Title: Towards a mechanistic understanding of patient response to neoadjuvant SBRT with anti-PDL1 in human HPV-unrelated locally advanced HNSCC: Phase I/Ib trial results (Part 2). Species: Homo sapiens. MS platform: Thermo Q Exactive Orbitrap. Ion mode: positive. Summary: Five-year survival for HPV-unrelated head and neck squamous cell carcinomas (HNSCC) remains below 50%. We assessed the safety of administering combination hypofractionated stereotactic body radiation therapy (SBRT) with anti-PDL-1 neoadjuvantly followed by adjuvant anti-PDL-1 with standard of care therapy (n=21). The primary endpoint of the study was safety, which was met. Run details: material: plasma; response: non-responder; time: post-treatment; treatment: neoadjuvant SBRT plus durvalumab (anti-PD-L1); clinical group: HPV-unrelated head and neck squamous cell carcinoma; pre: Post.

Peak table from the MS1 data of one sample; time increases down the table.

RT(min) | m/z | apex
3.99 | 189.489 | 6.7e4
3.99 | 149.001 | 6.6e4
3.99 | 144.043 | 9.1e4
3.99 | 114.518 | 8.5e4
3.99 | 96.972 | 8.3e4
3.99 | 125.038 | 7.2e4
3.99 | 184.010 | 7.1e4
3.99 | 209.025 | 6.4e4
4.00 | 98.961 | 4.1e5
4.00 | 147.970 | 3.4e5
4.00 | 201.991 | 2.0e5
4.00 | 69.993 | 1.8e5
4.00 | 189.980 | 1.4e5
4.00 | 258.886 | 9.9e4
4.00 | 317.889 | 7.2e4
4.00 | 286.891 | 5.5e4
4.00 | 244.000 | 4.5e4
4.00 | 72.937 | 4.1e5
4.00 | 135.992 | 3.6e5
4.00 | 299.912 | 3.3e5
4.00 | 175.492 | 2.5e5
4.00 | 168.484 | 2.1e5
4.00 | 234.956 | 2.0e5
4.00 | 247.943 | 1.8e5
4.00 | 142.962 | 1.7e5
4.00 | 112.956 | 1.5e5
4.00 | 326.937 | 1.4e5
4.00 | 319.888 | 1.2e5
4.00 | 121.035 | 5.9e4
4.00 | 238.462 | 5.7e4
4.01 | 330.915 | 4.0e5
4.01 | 294.862 | 4.0e5
4.01 | 329.918 | 2.7e5
4.01 | 119.523 | 2.6e5
4.01 | 155.974 | 1.9e5
4.01 | 190.967 | 1.7e5
4.01 | 276.896 | 1.7e5
4.01 | 188.511 | 1.4e5
4.01 | 212.011 | 1.4e5
4.01 | 113.007 | 1.2e5
4.01 | 242.022 | 1.0e5
4.01 | 235.973 | 1.0e5
4.01 | 285.893 | 9.5e4
4.01 | 112.522 | 8.1e4
4.01 | 169.484 | 7.9e4
4.01 | 280.931 | 6.8e4
4.01 | 109.969 | 5.1e4
4.01 | 126.955 | 2.8e5
4.01 | 313.928 | 1.6e5
4.01 | 133.033 | 1.6e5
4.01 | 117.529 | 5.9e4
4.02 | 138.480 | 3.0e5
4.02 | 211.004 | 6.6e4
4.02 | 121.023 | 1.1e5
4.02 | 99.531 | 6.6e4
4.03 | 109.989 | 1.5e5
4.03 | 96.011 | 7.8e4
4.03 | 404.816 | 7.2e4
4.03 | 251.928 | 6.9e4
4.03 | 138.990 | 1.9e5
4.03 | 267.901 | 1.6e5
4.03 | 289.889 | 1.5e5
4.03 | 89.002 | 1.1e5
4.03 | 78.500 | 7.0e4
4.03 | 203.971 | 5.5e4
4.03 | 95.973 | 5.2e4
4.04 | 125.964 | 2.1e5
4.04 | 113.518 | 1.4e5
4.04 | 166.476 | 1.1e5
4.04 | 73.532 | 6.1e4
4.04 | 117.028 | 3.5e5
4.04 | 96.961 | 3.3e5
4.04 | 182.962 | 2.1e5
4.04 | 127.972 | 1.6e5
4.04 | 138.991 | 1.6e5
4.04 | 202.509 | 1.5e5
4.04 | 129.954 | 1.0e5
4.04 | 176.996 | 7.8e4
4.04 | 187.984 | 7.3e4
4.04 | 104.070 | 7.2e4
4.04 | 113.021 | 6.8e4
4.04 | 277.965 | 6.4e4
4.04 | 164.136 | 5.8e4
4.04 | 178.026 | 5.3e4
4.05 | 156.976 | 9.7e4
4.05 | 115.979 | 7.4e4
4.05 | 315.928 | 7.2e4
4.05 | 255.231 | 6.2e4
4.05 | 227.015 | 5.4e4
4.05 | 98.984 | 1.5e5
4.05 | 191.996 | 8.0e4
4.06 | 243.038 | 7.7e4
4.06 | 123.532 | 6.6e4
4.06 | 112.987 | 6.6e4
4.06 | 285.867 | 6.1e4
4.07 | 93.504 | 1.0e5
4.07 | 125.956 | 8.1e4
4.07 | 134.928 | 5.8e4
4.07 | 136.022 | 5.6e4
4.07 | 120.015 | 7.0e4
4.07 | 250.075 | 5.8e4
4.07 | 369.351 | 5.6e4
4.08 | 193.006 | 4.1e4
4.08 | 184.961 | 1.2e5
4.08 | 240.039 | 7.1e4
4.08 | 252.936 | 6.9e4
4.08 | 325.860 | 6.1e4
4.08 | 92.006 | 5.4e4
4.08 | 123.055 | 5.1e4
4.09 | 208.029 | 5.4e4
4.09 | 224.076 | 3.6e5
4.09 | 209.946 | 6.0e4
4.09 | 132.102 | 4.0e4
4.10 | 164.995 | 1.2e5
4.10 | 251.928 | 5.7e4
4.10 | 88.503 | 5.6e4
4.10 | 197.992 | 3.3e5
4.10 | 185.115 | 2.1e5
4.10 | 205.045 | 1.5e5
4.10 | 109.989 | 1.4e5
4.10 | 191.993 | 9.9e4
4.10 | 240.987 | 7.0e4
4.10 | 277.965 | 6.8e4
4.10 | 229.011 | 6.5e4
4.11 | 189.959 | 3.1e5
4.11 | 631.803 | 2.3e5
4.11 | 156.966 | 2.0e5
4.11 | 217.954 | 1.6e5
4.11 | 214.003 | 1.5e5
4.11 | 183.985 | 1.5e5
4.11 | 295.896 | 1.4e5
4.11 | 297.861 | 1.3e5
4.11 | 306.891 | 1.3e5
4.11 | 192.990 | 1.2e5
4.11 | 307.889 | 1.2e5
4.11 | 217.998 | 1.1e5
4.11 | 113.518 | 9.1e4
4.11 | 149.966 | 8.9e4
4.11 | 284.834 | 8.7e4
4.11 | 180.964 | 7.8e4
4.11 | 271.894 | 6.3e4
4.11 | 181.033 | 6.3e4
4.11 | 169.484 | 6.1e4
4.11 | 290.978 | 6.0e4
4.11 | 121.971 | 8.0e4
4.11 | 125.038 | 6.6e4
4.12 | 303.883 | 1.2e5
4.12 | 131.035 | 8.2e4
4.12 | 331.006 | 4.9e4
4.12 | 124.041 | 4.8e4
4.12 | 275.888 | 4.3e4
4.12 | 88.039 | 3.8e4
4.12 | 127.967 | 3.9e5
4.12 | 204.967 | 9.4e4
4.12 | 133.033 | 8.8e4
4.12 | 230.982 | 8.6e4
4.12 | 203.994 | 6.8e4
4.12 | 332.977 | 6.7e4
4.12 | 117.934 | 6.3e4
4.12 | 278.897 | 6.2e4
4.12 | 293.854 | 6.2e4
4.12 | 404.816 | 5.5e4
4.12 | 151.980 | 5.0e4
4.12 | 142.123 | 4.9e4
4.12 | 347.012 | 4.1e4
4.13 | 210.024 | 4.3e5
4.13 | 162.002 | 2.1e5
4.13 | 161.003 | 1.9e5
4.13 | 204.024 | 1.8e5
4.13 | 189.997 | 1.7e5
4.13 | 120.025 | 1.7e5
4.13 | 187.960 | 9.8e4
4.13 | 241.998 | 7.7e4
4.13 | 112.988 | 6.5e4
4.13 | 113.007 | 5.9e4
4.13 | 153.033 | 4.8e4
4.13 | 105.963 | 4.1e4
4.14 | 188.997 | 1.6e5
4.15 | 105.091 | 1.4e5
4.15 | 163.998 | 1.3e5
4.15 | 180.034 | 5.9e4
4.15 | 173.078 | 5.7e4
4.15 | 159.965 | 1.1e5
4.15 | 296.861 | 7.7e4
4.15 | 237.954 | 6.5e4
4.15 | 298.859 | 3.8e4
4.16 | 101.060 | 5.0e4
4.16 | 124.978 | 4.0e4
4.17 | 94.065 | 3.5e4
4.18 | 156.981 | 8.4e4
4.18 | 164.006 | 6.9e4
4.18 | 132.048 | 4.4e4
4.18 | 315.929 | 4.2e4
4.19 | 354.285 | 5.1e4
4.19 | 128.971 | 4.8e4
4.19 | 105.016 | 3.5e4
4.19 | 183.029 | 3.3e4
4.19 | 135.084 | 3.1e4
4.19 | 236.938 | 1.1e5
4.20 | 191.956 | 1.3e5
